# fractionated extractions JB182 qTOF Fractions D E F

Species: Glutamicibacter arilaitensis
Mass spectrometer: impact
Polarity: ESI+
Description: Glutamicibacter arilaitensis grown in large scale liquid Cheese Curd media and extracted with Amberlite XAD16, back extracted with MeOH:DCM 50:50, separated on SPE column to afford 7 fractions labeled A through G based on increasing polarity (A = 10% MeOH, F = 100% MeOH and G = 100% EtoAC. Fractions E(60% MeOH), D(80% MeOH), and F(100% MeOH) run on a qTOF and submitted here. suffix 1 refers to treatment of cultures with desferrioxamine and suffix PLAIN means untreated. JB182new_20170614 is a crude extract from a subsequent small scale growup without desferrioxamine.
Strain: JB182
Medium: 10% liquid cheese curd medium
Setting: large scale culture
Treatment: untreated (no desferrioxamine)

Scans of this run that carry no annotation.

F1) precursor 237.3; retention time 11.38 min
over 25%: m/z 209.1 / 219.0
5 to 25%: m/z 201.2 / 207.1 / 210.1 / 217.1 / 220.1 / 226.7
up to 5%: m/z 218.1

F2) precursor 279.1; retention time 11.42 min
over 25%: m/z 200.9 / 219.0 / 241.0 / 261.2
5 to 25%: m/z 203.1 / 204.9 / 211.1 / 220.0 / 221.2 / 223.0 / 231.2 / 237.4 / 243.1 / 259.0 / 260.2
up to 5%: m/z 233.1

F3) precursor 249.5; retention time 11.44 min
over 25%: m/z 231.1
5 to 25%: m/z 203.1 / 204.2 / 213.1 / 214.9 / 230.4 / 232.0 / 233.0
up to 5%: m/z 207.0

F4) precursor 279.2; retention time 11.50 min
over 25%: m/z 201.0 / 219.0 / 259.2 / 261.2
5 to 25%: m/z 203.1 / 217.5 / 221.1 / 235.2 / 241.2 / 243.2 / 251.0 / 260.2 / 262.1
up to 5%: m/z 205.1 / 207.5 / 220.0 / 249.0

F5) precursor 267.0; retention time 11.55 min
over 25%: m/z 209.1 / 246.9 / 248.1 / 249.2
5 to 25%: m/z 205.1 / 207.1 / 208.0 / 211.0 / 212.1 / 221.0 / 223.0 / 224.1 / 230.3 / 231.2 / 236.0 / 237.0 / 239.0 / 242.8 / 245.9 / 250.2 / 261.9
up to 5%: m/z 229.2

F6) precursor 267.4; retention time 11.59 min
over 25%: m/z 249.1
5 to 25%: m/z 211.1 / 219.2 / 221.0 / 225.0 / 229.2 / 231.1 / 247.1 / 248.1 / 249.9
up to 5%: m/z 234.9 / 235.8 / 251.2

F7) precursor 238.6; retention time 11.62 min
over 25%: m/z 209.0
5 to 25%: m/z 201.0 / 210.0 / 219.2 / 220.0 / 221.1 / 224.9

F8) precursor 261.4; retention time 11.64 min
over 25%: m/z 201.1 / 239.2 / 241.1 / 243.1 / 244.0
5 to 25%: m/z 202.2 / 205.1 / 215.1 / 217.1 / 228.2 / 231.1 / 242.2 / 245.0 / 248.0 / 249.2

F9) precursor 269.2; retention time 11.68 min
over 25%: m/z 251.2
5 to 25%: m/z 205.1 / 215.1 / 223.2 / 233.2 / 237.1 / 252.1

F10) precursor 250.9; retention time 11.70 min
over 25%: m/z 215.1 / 233.1
5 to 25%: m/z 205.2 / 207.1 / 231.1
up to 5%: m/z 213.1

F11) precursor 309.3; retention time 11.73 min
over 25%: m/z 217.2 / 221.2 / 244.0 / 252.9 / 254.2 / 263.2 / 265.1 / 277.3 / 289.2 / 291.1 / 306.9
5 to 25%: m/z 233.0 / 247.2 / 260.3 / 267.0 / 271.2 / 273.2 / 288.0 / 290.3 / 293.9 / 297.2 / 305.9

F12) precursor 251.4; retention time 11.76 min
over 25%: m/z 215.2 / 233.1
5 to 25%: m/z 205.2 / 206.2 / 216.1

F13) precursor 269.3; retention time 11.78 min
over 25%: m/z 251.2
5 to 25%: m/z 205.2 / 215.2 / 233.1 / 237.1 / 252.2

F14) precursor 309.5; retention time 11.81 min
over 25%: m/z 203.1 / 207.0 / 221.0 / 265.2 / 271.2 / 279.3 / 289.1 / 291.2 / 291.8 / 292.2
5 to 25%: m/z 223.0 / 233.1 / 237.3 / 245.2 / 249.3 / 253.0 / 253.5 / 277.3 / 290.1 / 290.6 / 294.4 / 307.1

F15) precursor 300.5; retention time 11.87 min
over 25%: m/z 225.0 / 240.2 / 263.1 / 270.9 / 281.4 / 282.2 / 284.9
5 to 25%: m/z 203.9 / 205.0 / 207.1 / 210.9 / 213.2 / 227.2 / 246.0 / 254.1 / 262.2 / 266.4 / 267.1 / 283.1 / 289.0 / 297.3 / 298.4

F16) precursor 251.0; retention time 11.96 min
over 25%: m/z 207.0 / 231.1 / 233.1
5 to 25%: m/z 203.1 / 204.0 / 205.1 / 205.7 / 209.0 / 213.1 / 214.2 / 215.3 / 219.1 / 222.1 / 232.1 / 234.9 / 238.1 / 240.8 / 247.0 / 250.9
up to 5%: m/z 222.9 / 234.0

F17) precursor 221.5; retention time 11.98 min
over 25%: m/z 203.1
5 to 25%: m/z 204.0 / 205.1
up to 5%: m/z 202.1

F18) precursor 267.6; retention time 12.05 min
over 25%: m/z 211.0 / 237.1 / 247.2 / 249.1
5 to 25%: m/z 208.1 / 209.1 / 212.0 / 215.1 / 217.0 / 221.1 / 231.2 / 235.1 / 236.0 / 248.1 / 250.2 / 251.1

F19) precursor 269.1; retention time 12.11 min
over 25%: m/z 209.1 / 237.0 / 249.2 / 251.1
5 to 25%: m/z 205.2 / 207.2 / 211.0 / 223.1 / 225.2 / 227.2 / 231.1 / 233.2 / 235.0 / 237.9 / 250.2 / 256.1
up to 5%: m/z 210.0 / 213.3 / 251.9 / 257.5

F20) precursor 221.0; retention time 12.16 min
over 25%: m/z 203.0
5 to 25%: m/z 201.1 / 203.7 / 207.0 / 208.9

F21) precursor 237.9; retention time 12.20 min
over 25%: m/z 201.1 / 209.1 / 219.1
5 to 25%: m/z 201.5 / 220.2 / 221.0

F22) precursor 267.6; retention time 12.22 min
over 25%: m/z 205.2 / 211.0 / 223.1 / 237.1 / 239.1 / 247.2 / 249.2 / 250.1 / 251.1
5 to 25%: m/z 207.2 / 209.1 / 211.7 / 213.1 / 220.9 / 229.0 / 231.2 / 241.0 / 251.9 / 254.9 / 257.2
up to 5%: m/z 235.1 / 247.7

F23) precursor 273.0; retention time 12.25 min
over 25%: m/z 211.9 / 213.2 / 243.1 / 245.1 / 253.1 / 254.1 / 255.0 / 256.1 / 257.0
5 to 25%: m/z 208.0 / 227.2 / 228.0 / 229.0 / 230.1 / 235.2 / 239.2 / 240.3 / 244.0 / 244.4 / 261.5 / 269.2 / 271.1

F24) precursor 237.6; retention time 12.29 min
over 25%: m/z 201.1 / 209.1 / 219.1
5 to 25%: m/z 202.1 / 208.3 / 210.0 / 217.2 / 218.2 / 220.1 / 221.0

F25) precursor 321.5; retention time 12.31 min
over 25%: m/z 215.2 / 301.7 / 302.5
5 to 25%: m/z 242.9 / 245.2 / 256.4 / 259.1 / 264.1 / 275.1 / 276.4 / 277.2 / 279.0 / 303.1 / 303.5 / 305.2
up to 5%: m/z 216.0 / 252.9 / 261.0

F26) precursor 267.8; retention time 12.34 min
over 25%: m/z 209.1 / 233.1 / 237.0 / 249.2
5 to 25%: m/z 210.2 / 211.1 / 221.1 / 223.1 / 231.2 / 232.1 / 234.1 / 247.3 / 250.0 / 251.2 / 268.0
up to 5%: m/z 229.2 / 235.8

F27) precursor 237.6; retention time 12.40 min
over 25%: m/z 209.0 / 219.0
5 to 25%: m/z 201.1 / 217.2 / 221.1
up to 5%: m/z 210.2 / 219.3 / 225.1

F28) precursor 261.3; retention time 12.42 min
over 25%: m/z 200.8 / 205.1 / 215.1 / 223.2 / 229.1 / 241.1 / 242.9 / 243.2 / 244.2
5 to 25%: m/z 201.1 / 201.7 / 203.1 / 216.0 / 217.0 / 229.9 / 231.1 / 241.4 / 242.0 / 246.0 / 249.9 / 258.6 / 261.0

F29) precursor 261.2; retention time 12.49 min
over 25%: m/z 241.1 / 243.2 / 249.8
5 to 25%: m/z 201.1 / 202.1 / 203.0 / 204.2 / 214.0 / 215.2 / 223.0 / 230.8 / 232.8 / 242.0 / 245.2
up to 5%: m/z 205.8 / 224.1 / 244.1

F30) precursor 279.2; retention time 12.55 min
over 25%: m/z 219.0
5 to 25%: m/z 201.0 / 220.0 / 221.1 / 235.1 / 241.1 / 243.1 / 259.1 / 260.1
up to 5%: m/z 223.0 / 261.2 / 274.2
